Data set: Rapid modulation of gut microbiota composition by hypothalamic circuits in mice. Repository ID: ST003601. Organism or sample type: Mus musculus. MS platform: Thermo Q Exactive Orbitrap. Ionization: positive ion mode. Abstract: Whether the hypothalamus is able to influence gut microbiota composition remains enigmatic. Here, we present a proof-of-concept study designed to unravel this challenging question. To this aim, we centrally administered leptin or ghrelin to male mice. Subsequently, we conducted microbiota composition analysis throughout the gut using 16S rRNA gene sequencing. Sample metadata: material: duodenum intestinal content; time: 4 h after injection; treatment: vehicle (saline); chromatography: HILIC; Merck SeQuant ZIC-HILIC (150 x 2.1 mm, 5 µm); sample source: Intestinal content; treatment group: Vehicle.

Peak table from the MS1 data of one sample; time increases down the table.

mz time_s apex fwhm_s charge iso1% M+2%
264.0534 184 1.9e5 16 - - -
423.2599 184 9.9e4 23 - - -
146.1175 184 6.7e4 148 - - -
377.3240 184 6.6e4 68 - - -
158.1177 184 5.9e4 20 - - -
155.1178 184 5.4e4 88 - - -
267.1716 184 5.3e4 52 - - -
76.0736 188 1.3e6 10 - - -
102.0913 188 8.4e5 188 - - -
162.1273 188 1.3e5 26 - - -
128.1068 188 1.2e5 29 - - -
186.1489 188 6.7e4 46 - - -
96.0574 188 6.6e4 203 - - -
409.3141 188 6.0e4 65 - - -
81.0252 188 5.0e4 249 - - -
212.1391 188 4.8e4 36 - - -
276.2684 191 1.8e6 13 - - -
84.0807 191 1.5e6 13 - - -
496.3087 191 8.5e5 16 1 40 -
290.2843 191 8.3e5 10 - - -
91.0516 191 7.6e5 13 - - -
91.0505 191 2.9e5 10 - - -
81.0470 191 1.9e5 19 - - -
344.2272 191 1.5e5 45 - - -
511.3321 191 8.9e4 42 - - -
537.2982 191 7.0e4 19 - - -
156.0722 191 6.4e4 29 - - -
200.1027 191 5.6e4 26 - - -
80.0369 191 4.8e4 88 - - -
514.2830 194 1.8e6 23 1 29 -
130.1590 194 1.5e6 36 - - -
496.2720 194 1.3e6 23 1 32 -
375.1868 194 8.5e5 13 - - -
303.1698 194 6.6e5 13 - - -
371.2283 194 5.3e5 13 - - -
637.4676 194 2.5e5 19 2 105 -
304.1500 194 1.9e5 13 - - -
502.2688 194 1.8e5 19 - - -
182.1539 194 1.7e5 10 - - -
180.0879 194 1.6e5 13 - - -
288.1548 194 1.2e5 16 - - -
206.1175 194 1.2e5 19 - - -
132.0655 194 4.4e4 29 - - -
226.1646 194 3.5e4 29 - - -
165.1022 194 3.5e4 65 - - -
298.3463 197 9.7e5 19 - - -
72.0808 197 5.3e5 65 - - -
102.0642 197 2.4e5 19 - - -
152.0706 197 1.8e5 19 - - -
527.3688 197 1.7e5 13 - - -
102.0697 197 1.4e5 13 - - -
240.0687 197 1.4e5 10 - - -
121.0650 197 1.1e5 39 - - -
463.2216 197 7.7e4 13 - - -
103.0695 200 8.8e5 13 - - -
574.3151 200 4.6e5 13 - - -
560.3363 200 2.8e5 13 - - -
103.0632 200 2.8e5 13 - - -
252.1591 200 2.3e5 16 - - -
92.0022 200 2.2e5 13 - - -
382.2946 200 2.2e5 10 - - -
207.0570 200 1.5e5 13 - - -
510.3435 200 1.2e5 13 - - -
698.3535 204 1.4e5 33 - - -
256.2995 204 1.0e5 10 - - -
738.5067 204 7.4e4 26 - - -
623.4522 204 6.6e4 16 - - -
242.2840 207 1.8e6 16 1 15 -
515.3147 207 1.7e6 13 1 28 -
170.1174 207 1.3e6 23 1 9 -
368.3518 207 1.1e6 13 1 25 -
224.0835 207 8.8e5 13 - - -
118.0685 207 8.3e5 13 - - -
370.3676 207 6.7e5 13 1 25 -
320.1271 207 5.2e5 13 - - -
357.2128 207 4.1e5 16 1 15 -
498.2906 207 3.0e5 16 1 30 -
529.2940 207 2.7e5 20 1 31 -
480.2776 207 2.5e5 20 - - -
397.2439 207 2.3e5 23 - - -
517.2924 207 9.8e4 20 - - -
401.2027 207 9.4e4 13 - - -
766.5359 207 8.6e4 23 1 61 -
227.1024 207 6.9e4 49 - - -
403.2182 207 5.6e4 23 - - -
372.3104 207 3.7e4 49 - - -
423.1977 210 1.8e6 13 1 20 8
366.3362 210 1.4e6 16 1 25 -
228.2684 210 1.4e6 13 1 17 -
240.0356 210 8.9e5 16 - - -
190.0709 210 6.1e5 13 - - -
283.1034 210 5.5e5 13 - - -
340.3205 210 5.0e5 16 1 20 -
104.0528 210 4.9e5 16 - - -
714.5062 210 4.8e5 23 1 42 -
220.1000 210 4.5e5 16 1 10 -
486.2332 210 3.9e5 13 1 22 -
742.5378 210 2.8e5 26 1 44 19
716.5216 210 2.7e5 26 1 38 -
320.2944 210 2.6e5 16 - - -
176.0375 210 2.2e5 16 - - -
364.1862 210 1.3e5 10 - - -
364.3203 210 1.3e5 13 - - -
533.3256 210 1.1e5 39 - - -
321.1653 210 8.7e4 13 - - -
242.0315 210 7.8e4 13 - - -
168.1230 210 4.1e4 52 - - -
203.1389 210 4.0e4 59 - - -
152.0584 210 3.9e4 59 - - -
167.1178 210 3.5e4 23 - - -
100.0756 214 1.0e6 49 - - -
718.5374 214 9.0e5 36 1 40 12
358.3311 214 6.4e5 23 1 19 -
180.1382 214 6.2e5 13 1 12 -
232.1806 214 5.3e5 16 - - -
168.0654 214 4.4e5 36 - - -
79.0291 214 4.3e5 26 - - -
240.1591 214 3.7e5 13 - - -
328.2477 214 2.9e5 13 - - -
257.1493 214 2.3e5 13 - - -
314.3049 214 2.1e5 13 - - -
413.2391 214 2.1e5 16 - - -
656.3977 214 1.9e5 13 - - -
643.3652 214 1.7e5 13 - - -
148.0603 214 1.7e5 13 - - -
486.2919 214 1.6e5 23 - - -
367.2376 214 1.6e5 13 - - -
444.3832 214 1.5e5 16 - - -
134.0269 214 1.4e5 16 - - -
447.2273 214 1.4e5 16 - - -
150.0550 214 1.3e5 39 - - -
302.1707 214 1.2e5 23 - - -
126.0661 214 1.1e5 20 - - -
338.3051 214 1.0e5 13 - - -
166.1226 214 1.0e5 39 - - -
373.2076 214 7.3e4 23 - - -
759.4336 214 6.9e4 13 - - -
244.1290 214 6.7e4 13 - - -
256.2632 214 6.3e4 29 - - -
417.2339 214 6.0e4 13 - - -
431.2492 214 5.5e4 13 - - -
317.1891 214 5.1e4 26 - - -
673.4794 214 5.0e4 29 - - -
160.0968 214 4.8e4 36 - - -
122.0600 214 4.5e4 59 - - -
171.0764 214 4.0e4 56 - - -
298.1758 214 4.0e4 13 - - -
768.5523 214 3.9e4 16 - - -
124.0870 214 3.9e4 16 - - -
112.0870 214 3.2e4 26 - - -
353.0830 217 1.2e6 16 1 12 7
240.1228 217 3.6e5 16 - - -
454.2655 217 3.0e5 20 - - -
258.2788 217 1.6e5 13 - - -
399.2234 217 1.0e5 20 - - -
488.2168 217 7.9e4 16 - - -
343.1971 220 4.0e5 20 1 13 -
140.0705 220 3.0e5 16 - - -
393.1511 220 1.2e5 13 - - -
148.0353 220 7.5e4 13 - - -
147.9944 220 4.9e4 20 - - -
118.0862 223 1.5e6 16 - - -
414.3725 223 1.4e6 13 1 29 -
125.0961 223 1.1e6 16 1 8 -
428.3883 223 1.1e6 16 1 30 -
115.0502 223 4.8e5 13 - - -
426.3726 223 4.0e5 16 1 31 -
230.2476 223 3.7e5 13 - - -
647.3390 223 3.6e5 16 1 39 -
257.1129 223 2.5e5 13 - - -
131.0160 223 2.3e5 16 - - -
194.1175 223 2.0e5 23 - - -
442.3674 223 1.9e5 13 - - -
149.0422 223 1.5e5 16 - - -
234.0792 223 1.4e5 13 - - -
154.1225 223 1.3e5 13 - - -
154.0609 223 1.2e5 16 - - -
103.9551 223 1.2e5 43 - - -
331.1607 223 1.2e5 16 - - -
154.0456 223 8.0e4 16 - - -
102.0371 223 7.7e4 16 - - -
369.2150 223 6.5e4 20 - - -
110.0600 223 6.4e4 39 - - -
149.0396 223 5.9e4 23 - - -
534.3275 223 3.9e4 49 - - -
283.1650 223 3.7e4 20 - - -
84.0807 227 1.6e6 59 - - -
90.0549 227 1.1e6 59 - - -
690.5060 227 9.5e5 33 1 40 9
200.2371 227 7.2e5 13 - - -
82.0481 227 6.3e5 52 1 9 -
84.0574 227 5.6e5 43 - - -
306.1114 227 5.5e5 16 - - -
83.0578 227 4.9e5 52 - - -
446.2240 227 3.9e5 16 - - -
130.1631 227 3.9e5 13 - - -
289.2269 227 3.1e5 13 - - -
130.1523 227 2.4e5 13 - - -
144.0655 227 2.3e5 36 - - -
387.2234 227 2.2e5 26 - - -
